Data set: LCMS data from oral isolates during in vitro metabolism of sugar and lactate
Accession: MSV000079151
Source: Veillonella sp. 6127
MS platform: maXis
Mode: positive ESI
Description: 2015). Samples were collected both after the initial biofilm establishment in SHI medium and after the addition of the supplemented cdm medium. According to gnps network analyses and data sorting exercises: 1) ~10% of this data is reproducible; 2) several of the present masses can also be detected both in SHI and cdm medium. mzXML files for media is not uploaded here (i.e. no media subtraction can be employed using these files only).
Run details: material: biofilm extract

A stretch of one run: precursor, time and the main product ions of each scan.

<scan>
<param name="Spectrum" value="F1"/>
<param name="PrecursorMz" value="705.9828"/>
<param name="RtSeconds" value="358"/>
<mz>315.0058 333.0962 359.0450 415.1384 431.4134 447.7991 471.1106 513.0640 514.6068 586.4673 601.9183 644.0145 645.0025 684.9550</mz>
<height>0.159 0.164 0.145 0.140 0.159 0.143 0.188 0.131 0.161 0.131 0.154 1.000 0.228 0.192</height>
</scan>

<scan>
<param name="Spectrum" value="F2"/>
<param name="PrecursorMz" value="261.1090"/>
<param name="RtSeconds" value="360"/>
<mz>131.9985 158.9378 180.9427 181.9534 192.8915 196.9231 198.9531 220.9335 222.0380 224.9361 237.0340 238.9437 251.0228 261.1079</mz>
<height>0.070 0.119 0.085 0.099 0.093 0.093 0.083 0.099 0.099 0.127 0.093 0.072 0.103 1.000</height>
</scan>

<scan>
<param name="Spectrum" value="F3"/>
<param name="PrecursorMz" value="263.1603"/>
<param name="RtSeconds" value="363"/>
<mz>107.0435 133.0065 174.9922 197.9745 199.1383 201.1034 201.9482 209.0202 226.9913 235.9718 239.9259 241.9215 261.1346 263.1613</mz>
<height>0.398 0.451 0.398 0.436 0.511 0.406 0.526 0.436 0.436 0.474 0.406 0.504 0.579 1.000</height>
</scan>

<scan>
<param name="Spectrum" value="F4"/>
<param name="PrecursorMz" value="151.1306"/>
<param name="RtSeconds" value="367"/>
<mz>107.0710 108.0817 109.9770 110.9727 118.0675 119.0732 120.0795 133.0891 134.0955 135.1040 136.1063 137.1094 149.0648 151.1301</mz>
<height>0.054 0.034 0.036 0.034 0.037 0.037 0.142 0.033 0.457 1.000 0.186 0.094 0.030 0.203</height>
</scan>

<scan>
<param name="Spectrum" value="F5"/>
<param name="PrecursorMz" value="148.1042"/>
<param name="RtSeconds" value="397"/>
<mz>88.9641 106.0027 107.0735 120.0785 124.0174 127.0295 130.0076 130.9852 132.0011 134.0967 135.1043 137.0908 141.9711</mz>
<height>0.056 0.110 0.103 0.117 0.214 0.079 0.066 0.060 0.058 0.818 1.000 0.063 0.077</height>
</scan>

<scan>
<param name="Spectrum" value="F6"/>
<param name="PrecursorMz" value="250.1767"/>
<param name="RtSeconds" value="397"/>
<mz>97.9919 115.9607 122.9489 124.0082 129.9940 156.9294 182.0795 184.9468 188.0219 196.9481 205.0342 217.0136 220.0527 250.1765</mz>
<height>0.099 0.115 0.113 0.107 0.125 0.103 0.117 0.123 0.095 0.113 0.095 0.125 0.107 1.000</height>
</scan>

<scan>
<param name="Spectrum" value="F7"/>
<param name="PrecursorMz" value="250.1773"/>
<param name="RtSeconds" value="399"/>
<mz>113.9591 115.9414 136.9370 150.1286 150.9075 170.0109 172.0280 176.9412 216.0500 227.9454 228.0028 231.9505 238.0061 250.1750</mz>
<height>0.097 0.095 0.099 0.107 0.117 0.129 0.149 0.109 0.101 0.105 0.097 0.127 0.111 1.000</height>
</scan>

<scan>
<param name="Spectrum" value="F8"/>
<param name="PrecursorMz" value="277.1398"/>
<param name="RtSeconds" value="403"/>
<mz>124.9920 162.0135 182.9717 190.9477 194.9370 199.9536 201.9736 207.0567 213.9230 219.0530 237.9939 244.9770 274.9678 277.1384</mz>
<height>0.126 0.191 0.126 0.151 0.131 0.140 0.135 0.149 0.135 0.142 0.198 0.162 0.126 1.000</height>
</scan>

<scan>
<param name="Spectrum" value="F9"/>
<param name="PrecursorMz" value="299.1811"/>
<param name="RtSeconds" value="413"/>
<mz>113.9060 130.9328 157.1064 181.0818 214.9311 221.2204 235.8678 239.2333 248.0110 251.0952 257.2479 275.9323 297.2110 299.1792</mz>
<height>0.099 0.117 0.101 0.109 0.144 0.105 0.127 0.101 0.086 0.135 0.117 0.129 0.086 1.000</height>
</scan>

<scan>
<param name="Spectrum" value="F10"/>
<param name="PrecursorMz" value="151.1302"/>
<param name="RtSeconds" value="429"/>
<mz>92.0026 94.0623 99.9640 106.0677 107.0696 108.0798 118.0669 120.0801 123.1057 134.0958 135.1038 136.1064 148.1079 151.1301</mz>
<height>0.040 0.034 0.032 0.033 0.031 0.031 0.035 0.069 0.042 0.525 1.000 0.212 0.041 0.224</height>
</scan>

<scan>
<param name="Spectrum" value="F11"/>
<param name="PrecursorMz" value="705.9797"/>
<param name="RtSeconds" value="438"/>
<mz>348.0843 355.1899 397.8969 465.3012 502.9800 513.9523 592.4249 614.9960 616.3886 627.6758 636.9942 644.0090 645.0076 689.6193</mz>
<height>0.140 0.118 0.137 0.128 0.154 0.116 0.140 0.128 0.133 0.118 0.159 1.000 0.405 0.149</height>
</scan>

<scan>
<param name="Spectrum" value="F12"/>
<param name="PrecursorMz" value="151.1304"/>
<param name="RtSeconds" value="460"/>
<mz>94.0667 110.0105 112.9565 116.9780 119.0663 120.0809 132.0092 134.0950 135.1041 136.1069 137.1247 138.0877 149.1192 151.1306</mz>
<height>0.022 0.034 0.022 0.022 0.021 0.035 0.035 0.306 1.000 0.144 0.025 0.025 0.023 0.225</height>
</scan>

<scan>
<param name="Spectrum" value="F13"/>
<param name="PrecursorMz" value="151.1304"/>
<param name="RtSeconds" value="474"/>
<mz>106.0657 118.0635 119.0609 120.0789 122.0980 132.0044 134.0952 135.1036 136.1076 137.1072 145.9348 148.1148 149.1149 151.1306</mz>
<height>0.031 0.042 0.033 0.080 0.042 0.031 0.487 1.000 0.166 0.029 0.032 0.052 0.029 0.288</height>
</scan>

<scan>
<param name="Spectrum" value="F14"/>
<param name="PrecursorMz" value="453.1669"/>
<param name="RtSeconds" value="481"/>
<mz>109.0959 130.9989 198.9782 238.9743 239.1343 268.9584 314.9139 374.0221 386.9410 400.8161 415.9700 422.0931 422.9358 453.1668</mz>
<height>0.141 0.095 0.130 0.104 0.087 0.116 0.113 0.097 0.090 0.101 0.085 0.087 0.089 1.000</height>
</scan>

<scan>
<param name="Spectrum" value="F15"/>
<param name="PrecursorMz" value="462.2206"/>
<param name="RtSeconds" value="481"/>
<mz>164.0076 198.1313 221.0428 229.9574 271.0383 282.8950 299.2188 300.0863 300.2189 308.9456 394.9646 419.1813 453.1509 462.2211</mz>
<height>0.401 0.117 0.101 0.123 0.105 0.111 0.142 0.119 0.107 0.115 0.111 0.169 0.105 1.000</height>
</scan>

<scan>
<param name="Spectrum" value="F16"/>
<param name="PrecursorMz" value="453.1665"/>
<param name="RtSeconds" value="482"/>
<mz>150.0506 195.9467 248.8643 266.9224 292.9875 301.0594 313.0942 328.9755 340.9881 359.2260 390.8579 432.0502 435.9101 453.1670</mz>
<height>0.057 0.060 0.045 0.045 0.058 0.054 0.057 0.046 0.052 0.053 0.051 0.059 0.049 1.000</height>
</scan>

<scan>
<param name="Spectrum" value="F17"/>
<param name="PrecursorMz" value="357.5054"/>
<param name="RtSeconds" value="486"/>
<mz>197.9464 220.9363 226.9193 240.9195 266.9288 274.0939 283.9638 286.9126 301.0869 317.1640 321.7063 321.9812 352.8831 355.2724</mz>
<height>0.828 0.621 0.724 0.632 0.724 0.621 0.839 0.575 1.000 0.954 0.678 0.782 0.551 0.632</height>
</scan>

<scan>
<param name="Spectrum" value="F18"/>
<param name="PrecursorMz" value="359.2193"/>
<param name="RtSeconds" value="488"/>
<mz>109.0003 158.9353 202.9649 223.8480 285.9326 301.1803 317.2245 321.3889 332.9764 341.9481 350.9122 352.7339 356.6807 359.2169</mz>
<height>0.089 0.088 0.095 0.106 0.097 0.091 0.094 0.103 0.092 0.109 0.099 0.092 0.100 1.000</height>
</scan>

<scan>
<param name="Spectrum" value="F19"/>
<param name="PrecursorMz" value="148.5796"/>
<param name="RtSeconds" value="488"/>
<mz>84.9134 90.9727 96.0785 106.0039 107.0773 115.0560 116.0572 118.0660 120.0799 124.0123 134.0961 135.1040 136.1073 147.0598</mz>
<height>0.035 0.031 0.028 0.028 0.044 0.029 0.032 0.048 0.118 0.033 0.298 1.000 0.046 0.042</height>
</scan>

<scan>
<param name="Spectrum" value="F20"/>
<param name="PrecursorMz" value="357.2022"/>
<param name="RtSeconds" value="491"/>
<mz>175.9370 215.9274 221.9641 224.0296 241.0371 282.9420 303.1869 307.6944 311.9460 323.2218 338.1863 338.9736 355.1904 357.2025</mz>
<height>0.111 0.127 0.109 0.127 0.133 0.109 0.113 0.133 0.131 0.111 0.115 0.151 0.109 1.000</height>
</scan>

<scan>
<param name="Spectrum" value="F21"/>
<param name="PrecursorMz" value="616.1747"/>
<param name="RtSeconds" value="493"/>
<mz>97.9899 299.9037 415.9904 454.4442 498.1418 523.4893 538.0372 556.1432 557.1619 558.1653 559.1819 563.2118 596.0589 616.1779</mz>
<height>0.099 0.087 0.099 0.083 0.121 0.100 0.124 0.087 0.417 0.108 0.156 0.106 0.105 1.000</height>
</scan>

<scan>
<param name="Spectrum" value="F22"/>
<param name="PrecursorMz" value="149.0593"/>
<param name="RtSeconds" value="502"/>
<mz>94.0680 96.0433 97.0739 105.0332 107.0744 112.9543 120.0786 121.0871 122.0944 124.0170 134.0963 135.1038 136.1068 149.0585</mz>
<height>0.025 0.023 0.022 0.202 0.036 0.025 0.057 0.025 0.052 0.064 0.274 1.000 0.086 0.299</height>
</scan>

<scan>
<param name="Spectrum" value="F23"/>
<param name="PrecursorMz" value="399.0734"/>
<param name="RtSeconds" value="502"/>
<mz>133.9699 149.0605 150.0635 160.9874 161.9959 179.0023 197.0104 229.9181 337.1045 343.4252 357.9859 359.9882 373.2334 399.0735</mz>
<height>0.186 0.613 0.202 0.512 0.167 0.408 0.220 0.167 0.199 0.183 0.162 0.345 0.167 1.000</height>
</scan>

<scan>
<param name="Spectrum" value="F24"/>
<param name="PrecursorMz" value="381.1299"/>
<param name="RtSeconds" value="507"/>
<mz>187.9046 199.1468 224.9391 270.9139 282.0455 292.9549 311.1285 340.2018 341.2308 342.2094 347.9731 359.9998 360.2415 381.1296</mz>
<height>0.103 0.085 0.098 0.087 0.101 0.090 0.082 0.084 0.098 0.099 0.125 0.132 0.098 1.000</height>
</scan>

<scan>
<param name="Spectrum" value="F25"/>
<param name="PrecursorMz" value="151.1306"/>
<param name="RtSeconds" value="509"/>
<mz>120.0796 121.0834 122.0950 134.0959 135.1037 136.1075 137.1165 141.0880 151.1296</mz>
<height>0.132 0.028 0.027 0.439 1.000 0.155 0.020 0.022 0.190</height>
</scan>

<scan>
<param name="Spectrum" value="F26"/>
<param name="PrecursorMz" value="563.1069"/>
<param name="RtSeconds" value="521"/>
<mz>132.9975 138.0502 157.0466 171.0089 207.1684 227.9097 315.8717 446.1875 449.4514 455.1400 469.9880 500.8710 508.5209 563.1082</mz>
<height>0.082 0.105 0.093 0.079 0.081 0.087 0.085 0.087 0.075 0.076 0.076 0.081 0.102 1.000</height>
</scan>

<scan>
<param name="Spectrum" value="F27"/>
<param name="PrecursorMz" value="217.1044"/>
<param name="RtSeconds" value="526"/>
<mz>115.0517 121.1022 134.9392 152.0343 158.0083 158.9227 163.1199 166.9730 171.0378 179.0016 183.9561 195.0063 213.0883 217.1056</mz>
<height>0.129 0.120 0.120 0.151 0.131 0.129 0.168 0.176 0.131 0.129 0.127 0.133 0.129 1.000</height>
</scan>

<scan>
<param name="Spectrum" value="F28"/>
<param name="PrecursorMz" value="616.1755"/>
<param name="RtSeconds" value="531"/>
<mz>274.0578 297.9012 341.1936 475.9958 498.0735 499.1578 501.8828 521.0740 543.1689 555.1856 557.1678 558.1599 573.3549 616.1741</mz>
<height>0.119 0.151 0.130 0.124 0.147 0.240 0.135 0.158 0.126 0.208 0.261 0.263 0.135 1.000</height>
</scan>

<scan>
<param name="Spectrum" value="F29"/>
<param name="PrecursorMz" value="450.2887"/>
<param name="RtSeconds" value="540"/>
<mz>100.9473 220.9571 239.1251 295.1902 301.1703 339.9268 357.9521 378.9688 381.2115 385.0564 406.2165 407.2487 433.2589 450.2892</mz>
<height>0.085 0.096 0.080 0.085 0.089 0.100 0.108 0.100 0.086 0.081 0.224 0.081 0.096 1.000</height>
</scan>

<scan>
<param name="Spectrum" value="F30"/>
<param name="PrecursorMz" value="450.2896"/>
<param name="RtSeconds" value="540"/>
<mz>220.0942 250.9377 287.8474 298.9051 312.9887 338.1314 380.8815 396.9092 405.1564 406.2301 407.2247 417.2701 448.0899 450.2910</mz>
<height>0.123 0.168 0.120 0.130 0.134 0.146 0.136 0.127 0.271 0.327 0.198 0.120 0.146 1.000</height>
</scan>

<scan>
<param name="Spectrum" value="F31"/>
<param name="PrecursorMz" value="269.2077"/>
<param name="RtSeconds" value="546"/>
<mz>97.9919 128.9862 145.0993 168.0961 174.9508 203.8561 211.1491 230.2140 230.2472 232.9458 233.9706 247.0842 266.9094 269.2081</mz>
<height>0.076 0.078 0.072 0.070 0.100 0.090 0.072 0.068 0.074 0.078 0.077 0.072 0.068 1.000</height>
</scan>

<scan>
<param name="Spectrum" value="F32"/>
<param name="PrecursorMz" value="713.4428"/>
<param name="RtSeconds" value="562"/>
<mz>133.0845 325.2213 369.2455 371.2713 406.2933 410.2785 422.1380 620.0950 642.2540 644.0306 666.6198 693.0939 701.9611 713.4420</mz>
<height>0.054 0.054 0.056 0.054 0.055 0.060 0.056 0.065 0.075 0.057 0.063 0.062 0.059 1.000</height>
</scan>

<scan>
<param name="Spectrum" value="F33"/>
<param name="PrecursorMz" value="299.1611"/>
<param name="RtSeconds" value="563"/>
<mz>121.0978 145.1041 232.9276 236.0819 239.1220 239.8982 257.2477 258.2752 261.1243 266.1426 274.1434 282.1190 289.0776 299.1598</mz>
<height>0.089 0.093 0.092 0.086 0.082 0.109 0.127 0.184 0.163 0.081 0.096 0.089 0.100 1.000</height>
</scan>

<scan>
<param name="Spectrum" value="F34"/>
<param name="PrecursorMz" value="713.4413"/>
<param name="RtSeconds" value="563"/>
<mz>109.0273 123.9373 158.9679 213.1870 290.1784 326.6657 411.1255 434.1293 476.8298 528.7021 623.0673 649.9738 674.7117 713.4437</mz>
<height>0.077 0.086 0.090 0.075 0.078 0.086 0.084 0.086 0.078 0.072 0.078 0.078 0.090 1.000</height>
</scan>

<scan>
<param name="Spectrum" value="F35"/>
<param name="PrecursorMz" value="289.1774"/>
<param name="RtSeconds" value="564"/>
<mz>117.0649 118.9198 149.9336 162.9674 184.0290 185.0807 185.0997 230.0782 235.0892 240.9690 247.0654 280.7368 287.3227 289.1778</mz>
<height>0.068 0.061 0.072 0.060 0.066 0.061 0.073 0.067 0.064 0.067 0.067 0.083 0.119 1.000</height>
</scan>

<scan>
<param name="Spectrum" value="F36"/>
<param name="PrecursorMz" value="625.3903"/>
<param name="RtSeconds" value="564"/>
<mz>125.9909 226.9733 309.9527 351.9595 393.9699 413.9699 414.9720 477.9940 540.0081 541.0106 558.0153 622.0265 623.0292 625.3928</mz>
<height>0.067 0.086 0.067 0.081 0.150 0.078 0.104 0.067 0.088 0.115 0.119 1.000 0.362 0.754</height>
</scan>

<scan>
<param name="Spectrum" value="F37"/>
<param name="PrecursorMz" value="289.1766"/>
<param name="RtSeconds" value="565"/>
<mz>101.9516 109.1001 135.0872 137.0116 161.9603 164.9424 206.9737 229.1101 233.1928 243.1768 267.1013 269.1865 270.2263 289.1772</mz>
<height>0.146 0.163 0.163 0.141 0.132 0.127 0.125 0.139 0.141 0.134 0.153 0.123 0.130 1.000</height>
</scan>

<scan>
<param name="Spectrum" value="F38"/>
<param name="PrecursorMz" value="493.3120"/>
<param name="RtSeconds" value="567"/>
<mz>142.0612 149.0090 245.1172 262.0931 297.1527 298.8740 306.0489 353.2572 366.8820 410.8632 424.1727 443.4214 458.8030 493.3116</mz>
<height>0.114 0.088 0.107 0.105 0.110 0.109 0.139 0.110 0.103 0.090 0.094 0.096 0.090 1.000</height>
</scan>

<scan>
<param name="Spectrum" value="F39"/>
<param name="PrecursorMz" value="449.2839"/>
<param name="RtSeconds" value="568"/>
<mz>112.0445 155.0428 171.0635 215.0916 218.1673 244.1212 313.2174 319.2374 366.1467 406.2291 407.1041 409.0378 424.2096 449.2861</mz>
<height>0.086 0.076 0.100 0.087 0.085 0.083 0.087 0.079 0.090 0.089 0.124 0.083 0.089 1.000</height>
</scan>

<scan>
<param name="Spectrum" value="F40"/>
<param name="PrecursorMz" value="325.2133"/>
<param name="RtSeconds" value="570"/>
<mz>167.1427 192.9550 196.9537 206.1928 235.8954 250.2602 260.9314 266.2725 285.1837 285.2804 286.3163 302.9893 323.2074 325.2124</mz>
<height>0.115 0.105 0.133 0.107 0.131 0.101 0.129 0.111 0.099 0.145 0.103 0.103 0.101 1.000</height>
</scan>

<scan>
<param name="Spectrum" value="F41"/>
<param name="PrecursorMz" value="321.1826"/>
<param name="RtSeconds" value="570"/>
<mz>101.9536 102.9225 139.1126 173.1313 185.1322 187.1496 199.0625 229.1553 235.9596 245.1858 267.8922 294.0868 317.9018 321.1805</mz>
<height>0.151 0.092 0.092 0.090 0.112 0.119 0.097 0.116 0.101 0.095 0.088 0.095 0.099 1.000</height>
</scan>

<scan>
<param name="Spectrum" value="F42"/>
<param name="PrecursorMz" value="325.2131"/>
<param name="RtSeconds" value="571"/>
<mz>127.8855 226.9792 240.0955 243.0557 245.1920 257.9500 263.2349 281.1537 286.1445 293.1489 300.9108 312.8969 323.1959 325.2134</mz>
<height>0.067 0.072 0.062 0.062 0.061 0.066 0.071 0.054 0.079 0.082 0.051 0.088 0.113 1.000</height>
</scan>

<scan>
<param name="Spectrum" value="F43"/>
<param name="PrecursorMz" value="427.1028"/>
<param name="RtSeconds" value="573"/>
<mz>105.0327 160.9899 197.0138 205.0541 215.0242 232.9731 251.1709 253.0891 258.9612 305.0714 339.1347 365.1273 366.1378 427.1055</mz>
<height>0.333 0.113 0.136 0.146 0.152 0.128 0.134 0.154 0.117 0.119 0.128 0.198 0.156 1.000</height>
</scan>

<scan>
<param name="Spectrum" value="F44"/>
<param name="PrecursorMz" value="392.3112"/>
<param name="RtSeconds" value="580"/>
<mz>167.0347 197.9101 224.9778 227.9728 231.1783 264.0396 300.9937 311.9578 312.2003 327.2023 328.1241 345.1535 349.1832 367.2024</mz>
<height>0.800 0.755 0.633 0.589 0.645 0.700 0.667 0.622 0.611 0.600 0.755 0.645 1.000 0.878</height>
</scan>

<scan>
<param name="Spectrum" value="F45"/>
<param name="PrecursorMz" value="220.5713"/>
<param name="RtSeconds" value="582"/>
<mz>104.9964 105.0339 106.0358 124.9876 156.0431 160.9902 178.0789 179.0009 191.0523 197.0120 209.0653 213.0737 215.0228 218.0704</mz>
<height>0.178 1.000 0.289 0.166 0.159 0.856 0.166 0.589 0.164 0.394 0.161 0.166 0.440 0.161</height>
</scan>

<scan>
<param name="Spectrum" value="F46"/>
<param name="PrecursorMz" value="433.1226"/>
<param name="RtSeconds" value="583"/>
<mz>159.9757 166.0228 171.1183 193.0214 238.0492 257.0975 313.2035 327.0688 365.1346 366.1424 367.1403 392.1560 404.4783 409.2191</mz>
<height>0.102 0.130 0.143 0.110 0.104 0.106 0.130 0.110 1.000 0.199 0.139 0.117 0.123 0.115</height>
</scan>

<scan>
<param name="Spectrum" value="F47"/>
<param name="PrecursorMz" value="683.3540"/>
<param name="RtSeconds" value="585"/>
<mz>340.1948 341.2081 342.2084 343.2209 344.0010 365.1340 365.6557 366.1347 367.1394 445.7674 623.6785 626.2259 636.0153 659.0879</mz>
<height>0.034 1.000 0.291 0.068 0.039 0.480 0.033 0.181 0.034 0.040 0.039 0.044 0.034 0.039</height>
</scan>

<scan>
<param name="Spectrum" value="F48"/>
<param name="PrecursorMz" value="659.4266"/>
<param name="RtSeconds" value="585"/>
<mz>110.1044 335.1954 341.2084 342.2090 343.2168 365.1334 437.1992 454.4229 480.7230 550.2094 557.1213 616.1855 620.6306 659.4180</mz>
<height>0.046 0.045 1.000 0.226 0.047 0.069 0.046 0.048 0.047 0.051 0.050 0.070 0.045 0.051</height>
</scan>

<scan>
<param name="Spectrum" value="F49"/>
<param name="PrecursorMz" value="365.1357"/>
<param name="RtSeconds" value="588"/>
<mz>133.0984 143.0854 153.0519 172.1221 213.1261 243.1041 316.0664 325.0312 325.2123 326.2139 327.1957 327.2299 363.2315 365.1344</mz>
<height>0.039 0.039 0.043 0.038 0.036 0.043 0.039 0.042 0.062 0.069 0.068 0.108 0.037 1.000</height>
</scan>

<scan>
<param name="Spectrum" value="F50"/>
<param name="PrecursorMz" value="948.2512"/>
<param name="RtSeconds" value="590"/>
<mz>136.9208 293.0401 324.2281 325.2138 326.2183 327.2271 329.2053 345.2535 365.1422 498.7801 508.1757 644.0091 784.8991 909.0779</mz>
<height>0.099 0.121 0.112 0.626 0.144 1.000 0.205 0.116 0.116 0.104 0.097 0.427 0.108 0.110</height>
</scan>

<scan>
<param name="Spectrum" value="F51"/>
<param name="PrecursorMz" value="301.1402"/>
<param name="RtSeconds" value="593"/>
<mz>107.0823 135.1188 143.1022 169.0989 183.1150 193.9515 229.1706 241.1577 259.0062 283.2112 284.2056 286.1701 294.9272 301.1384</mz>
<height>0.113 0.119 0.139 0.239 0.113 0.158 0.117 0.113 0.122 0.132 0.108 0.113 0.126 1.000</height>
</scan>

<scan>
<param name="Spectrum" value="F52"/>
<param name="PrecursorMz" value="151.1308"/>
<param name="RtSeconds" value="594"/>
<mz>106.0645 115.0572 120.0798 132.0786 134.0961 135.1041 136.1071 151.1306</mz>
<height>0.025 0.026 0.060 0.022 0.348 1.000 0.184 0.196</height>
</scan>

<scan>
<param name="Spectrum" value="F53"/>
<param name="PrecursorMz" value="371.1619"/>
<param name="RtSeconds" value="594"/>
<mz>109.9792 135.1150 219.9171 248.9555 258.2125 321.8173 328.2470 331.2248 338.0070 349.2366 364.1884 369.2510 369.3414 371.1596</mz>
<height>0.125 0.119 0.122 0.090 0.106 0.098 0.108 0.138 0.098 0.098 0.101 0.140 0.095 1.000</height>
</scan>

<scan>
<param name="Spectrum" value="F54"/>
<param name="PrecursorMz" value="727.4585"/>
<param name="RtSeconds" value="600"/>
<mz>133.0800 243.1366 337.1075 419.1872 543.8002 558.4800 589.5563 636.5829 644.0035 681.1272 682.3588 719.9135 724.8022 727.4552</mz>
<height>0.070 0.072 0.087 0.091 0.084 0.081 0.078 0.081 0.086 0.075 0.079 0.143 0.073 1.000</height>
</scan>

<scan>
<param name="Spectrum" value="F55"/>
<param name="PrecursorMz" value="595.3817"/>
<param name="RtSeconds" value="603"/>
<mz>139.0717 294.9681 327.2253 328.2367 367.1263 367.8969 482.9248 505.9439 507.8347 509.8325 543.8185 559.3455 567.3663 595.3831</mz>
<height>0.104 0.130 0.183 0.114 0.110 0.143 0.108 0.110 0.106 0.118 0.110 0.112 0.141 1.000</height>
</scan>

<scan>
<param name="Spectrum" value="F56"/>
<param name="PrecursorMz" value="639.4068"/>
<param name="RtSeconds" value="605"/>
<mz>104.1112 107.9640 172.9849 199.0936 323.2005 327.2298 336.1911 337.1122 337.2339 375.2281 411.8647 426.1511 503.2037 639.4080</mz>
<height>0.085 0.094 0.094 0.074 0.078 0.284 0.079 0.078 0.079 0.098 0.079 0.089 0.077 1.000</height>
</scan>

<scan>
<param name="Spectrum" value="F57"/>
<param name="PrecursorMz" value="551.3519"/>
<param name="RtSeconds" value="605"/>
<mz>127.0385 199.0892 243.1181 288.1312 291.2306 303.1490 327.2281 344.8359 428.9123 431.8603 442.2827 530.8005 549.3931 551.3549</mz>
<height>0.109 0.101 0.108 0.099 0.095 0.113 0.102 0.095 0.102 0.134 0.120 0.097 0.101 1.000</height>
</scan>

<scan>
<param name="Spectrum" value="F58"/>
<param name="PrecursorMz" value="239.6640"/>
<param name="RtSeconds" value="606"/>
<mz>129.0572 135.0565 137.0752 143.0712 154.1137 165.1030 167.0701 168.0794 174.0817 189.0971 196.1048 204.1180 218.1348 225.1448</mz>
<height>0.190 0.120 0.095 0.174 0.152 0.264 0.176 0.136 0.156 0.095 0.094 0.318 0.616 1.000</height>
</scan>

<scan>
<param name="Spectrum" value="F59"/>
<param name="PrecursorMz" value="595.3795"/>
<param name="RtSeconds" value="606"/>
<mz>243.1216 270.9731 303.2149 327.2258 328.2307 347.1719 455.0514 498.1228 515.9988 523.2848 544.5479 568.7756 593.3415 595.3802</mz>
<height>0.054 0.052 0.058 0.092 0.053 0.057 0.063 0.061 0.075 0.048 0.062 0.049 0.054 1.000</height>
</scan>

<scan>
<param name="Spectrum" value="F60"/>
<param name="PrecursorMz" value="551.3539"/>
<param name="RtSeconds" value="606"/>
<mz>232.9461 244.1246 292.9517 328.2219 331.8881 339.8245 343.2192 381.8417 400.4899 425.2314 465.2353 466.2553 482.1601 551.3535</mz>
<height>0.091 0.087 0.101 0.077 0.095 0.093 0.099 0.085 0.079 0.099 0.199 0.119 0.077 1.000</height>
</scan>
